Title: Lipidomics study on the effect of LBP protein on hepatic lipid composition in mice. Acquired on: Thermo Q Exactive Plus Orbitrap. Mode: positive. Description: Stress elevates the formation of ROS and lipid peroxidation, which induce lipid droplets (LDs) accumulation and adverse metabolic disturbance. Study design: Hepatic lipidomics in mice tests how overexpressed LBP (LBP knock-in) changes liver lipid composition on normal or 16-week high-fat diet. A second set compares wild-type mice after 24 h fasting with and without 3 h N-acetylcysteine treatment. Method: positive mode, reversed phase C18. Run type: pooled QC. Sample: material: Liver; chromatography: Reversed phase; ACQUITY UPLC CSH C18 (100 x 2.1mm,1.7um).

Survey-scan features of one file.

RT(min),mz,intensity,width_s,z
9.39,1538.1135,6.3e6,5,-
9.39,1532.0651,4.7e6,7,1
9.39,838.5542,2.2e6,25,-
9.39,1541.1380,1.3e6,5,-
9.41,820.6197,1.1e7,5,1
9.41,799.6033,8.8e6,11,1
9.41,1629.1969,5.8e6,4,-
9.41,547.3984,3.7e6,4,-
9.41,629.5503,1.9e6,12,-
9.43,834.5253,1.5e7,6,1
9.43,1600.1291,1.5e7,5,1
9.43,1618.1724,5.9e6,10,1
9.43,1592.1572,4.7e6,13,1
9.43,202.6470,1.6e6,7,-
9.45,1644.1901,8.7e6,5,1
9.45,1576.1267,6.9e6,8,1
9.45,954.6023,4.7e6,6,1
9.46,208.9034,1.4e7,9,-
9.46,835.0318,4.7e6,6,1
9.46,858.5867,2.4e6,10,-
9.46,417.2933,1.9e6,4,-
9.46,1616.1542,1.9e6,10,-
9.48,835.1503,2.1e6,6,-
9.52,615.4981,9.2e6,5,1
9.52,670.5398,6.7e6,5,-
9.52,1449.0483,4.8e6,4,-
9.52,1627.1454,3.5e6,4,-
9.52,583.5083,2.9e6,7,-
9.52,1603.1501,2.5e6,9,-
9.52,746.5088,2.0e6,5,-
9.54,856.5804,1.4e7,12,1
9.54,1588.1284,7.8e6,6,1
9.54,1479.0609,5.7e6,4,-
9.54,1475.0659,3.5e6,4,-
9.54,613.5185,2.2e6,4,-
9.54,644.5249,2.2e6,4,-
9.54,703.5736,1.6e6,7,-
9.54,874.7833,1.6e6,6,-
9.55,710.5717,1.6e7,5,1
9.55,385.2727,7.0e6,5,-
9.55,792.5892,5.5e6,5,1
9.55,1584.1321,4.3e6,6,1
9.55,647.5023,3.4e6,4,-
9.55,832.5823,2.7e6,12,-
9.57,780.5527,1.2e7,7,1
9.58,770.6042,1.4e7,6,1
9.58,1458.0866,7.2e6,3,1
9.58,1489.1005,5.1e6,4,1
9.58,772.5227,2.1e6,5,-
9.60,1544.1570,7.9e6,7,1
9.60,1484.1008,7.6e6,6,1
9.60,734.9149,2.4e6,4,-
9.60,1503.1127,1.8e6,8,-
9.60,1500.0945,1.6e6,7,-
9.62,1465.1667,8.3e6,4,1
9.62,1526.1118,4.3e6,7,1
9.62,734.2023,2.9e6,5,-
9.64,776.5564,9.4e6,9,1
9.64,606.5091,8.2e6,9,1
9.64,1516.1253,2.5e6,5,-
9.66,1594.1747,8.7e6,7,1
9.66,822.5980,7.9e6,5,1
9.66,658.5399,7.3e6,7,-
9.66,1491.1852,5.6e6,4,-
9.66,620.5250,3.2e6,4,-
9.66,339.2885,1.5e6,7,-
9.66,836.5387,1.5e6,4,-
9.68,798.5994,1.1e7,5,1
9.68,820.5837,1.1e7,6,1
9.68,1510.1173,3.0e6,5,1
9.68,1518.1410,2.7e6,10,1
9.68,1515.1150,1.4e6,6,-
9.69,708.5548,6.9e6,5,1
9.71,732.5543,6.2e6,5,1
9.73,301.2286,5.5e6,10,-
9.73,700.5266,5.3e6,6,1
9.75,730.5377,1.1e7,7,1
9.78,202.9032,1.0e7,10,-
9.78,757.6201,2.2e6,12,-
9.80,1552.1286,1.5e7,12,1
9.80,811.0327,3.4e6,4,-
9.82,1646.2068,7.6e6,6,1
9.82,930.6035,3.9e6,8,-
9.84,651.5340,1.6e7,7,1
9.84,1628.1590,4.6e6,6,1
9.84,783.6370,3.7e6,10,1
9.84,893.6739,2.8e6,8,-
9.86,818.5663,1.3e7,6,1
9.86,708.5557,9.1e6,8,1
9.86,814.5335,3.2e6,8,1
9.86,644.5239,2.5e6,6,-
9.88,848.6146,8.7e6,6,1
9.88,264.2679,2.8e6,3,-
9.88,1568.1597,2.1e6,5,-
9.90,783.5727,8.7e6,7,-
9.90,784.5830,7.1e6,7,-
9.90,361.2728,3.5e6,4,-
9.90,670.5399,3.1e6,5,-
9.90,605.5493,2.8e6,6,-
9.90,813.5422,1.5e6,5,-
9.91,641.5137,1.6e7,5,1
9.91,832.5808,7.9e6,6,1
9.91,738.5428,4.0e6,5,-
9.91,782.6062,2.0e6,4,-
9.91,777.5617,1.6e6,4,-
9.93,1561.1018,3.4e6,4,-
9.93,862.6289,2.6e6,8,-
9.93,716.5220,2.2e6,13,-
9.95,1546.1744,1.0e7,8,1
9.95,750.5424,9.1e6,6,1
9.95,794.6018,8.3e6,4,1
9.96,301.2321,4.9e6,7,-
9.96,692.5209,4.2e6,6,-
9.96,667.5298,3.1e6,7,-
9.98,393.2938,2.1e6,6,-
9.98,393.0430,2.0e6,6,-
10.00,1449.0459,6.2e6,4,1
10.00,1342.9268,5.1e6,4,-
10.00,788.0016,2.1e6,9,-
10.00,633.5284,2.0e6,15,-
10.02,748.5845,8.4e6,12,-
10.02,797.5867,4.2e6,8,1
10.02,1582.1657,2.7e6,14,-
10.02,780.5525,2.4e6,11,-
10.02,723.5110,2.0e6,5,-
10.04,750.5590,1.1e7,4,1
10.04,708.5119,8.6e6,7,1
10.04,726.5430,6.5e6,5,1
10.04,815.6250,1.8e6,6,-
10.06,1504.1293,1.4e7,6,1
10.06,876.5939,4.6e6,5,1
10.06,776.5595,3.4e6,6,-
10.06,777.5628,3.3e6,4,-
10.06,756.5532,3.2e6,4,1
10.06,812.5416,2.5e6,9,-
10.06,311.2573,2.0e6,12,-
10.06,1569.1623,1.8e6,5,-
10.06,202.8979,1.1e6,4,-
10.07,764.5220,6.5e6,7,1
10.07,728.6023,6.5e6,4,1
10.07,809.6506,5.6e6,5,-
10.07,577.5176,5.3e6,7,1
10.07,740.5199,3.7e6,17,-
10.07,573.4862,3.3e6,14,-
10.07,591.4980,3.2e6,11,-
10.07,876.7976,2.5e6,7,-
10.07,832.5814,2.4e6,7,-
10.07,1545.1620,2.2e6,10,-
10.07,745.6217,1.6e6,5,-
10.09,738.5425,8.0e6,5,1
10.09,708.5553,7.5e6,7,1
10.09,1528.1262,3.3e6,19,1
10.09,752.5605,2.6e6,5,-
10.11,1486.0825,1.2e7,7,1
10.11,790.5328,6.9e6,15,1
10.11,1560.0956,4.1e6,6,1
10.15,820.6197,1.5e7,9,1
10.15,384.0189,3.0e6,7,2
10.17,796.6194,1.1e7,11,1
10.17,384.2698,2.7e6,7,-
10.17,768.1526,2.1e6,8,-
10.18,301.2250,7.7e6,18,-
10.18,862.6309,6.9e6,9,-
10.18,768.9345,2.6e6,8,1
10.18,855.6581,1.3e6,7,-
10.19,1562.1120,1.2e7,6,1
10.19,869.6715,4.3e6,10,1
10.23,822.6348,1.3e7,6,1
10.23,662.5716,6.9e6,8,1
10.23,682.5403,5.4e6,7,-
10.23,655.4691,5.4e6,8,1
10.23,791.6118,4.5e6,5,-
10.23,1483.9047,2.2e6,5,-
10.23,591.4980,1.4e6,4,-
10.25,1604.1612,7.1e6,5,1
10.25,772.5800,6.1e6,10,-
10.25,209.1505,3.1e6,5,-
10.25,646.5399,2.1e6,21,-
10.25,731.6056,1.6e6,16,-
10.25,209.4016,1.6e6,4,-
10.25,750.5522,1.3e6,4,-
10.27,1580.1605,1.5e7,5,1
10.27,793.5554,7.3e6,35,-
10.27,863.6342,4.0e6,9,-
10.27,1542.1439,1.9e6,5,1
10.27,858.5969,1.8e6,4,-
10.27,764.5722,1.7e6,4,-
10.27,777.6464,1.5e6,4,-
10.28,203.1504,8.2e6,5,-
10.28,203.1565,5.2e6,5,-
10.28,1456.8861,4.6e6,5,1
10.28,203.4013,4.4e6,6,-
10.28,1624.2229,3.7e6,5,1
10.28,203.4073,2.6e6,6,-
10.28,1598.2057,2.5e6,4,1
10.28,1473.9129,2.1e6,5,-
10.28,820.5824,1.2e6,9,-
10.31,1556.1594,8.8e6,7,1
10.31,1545.1035,2.7e6,5,-
10.33,1530.1422,3.3e6,6,1
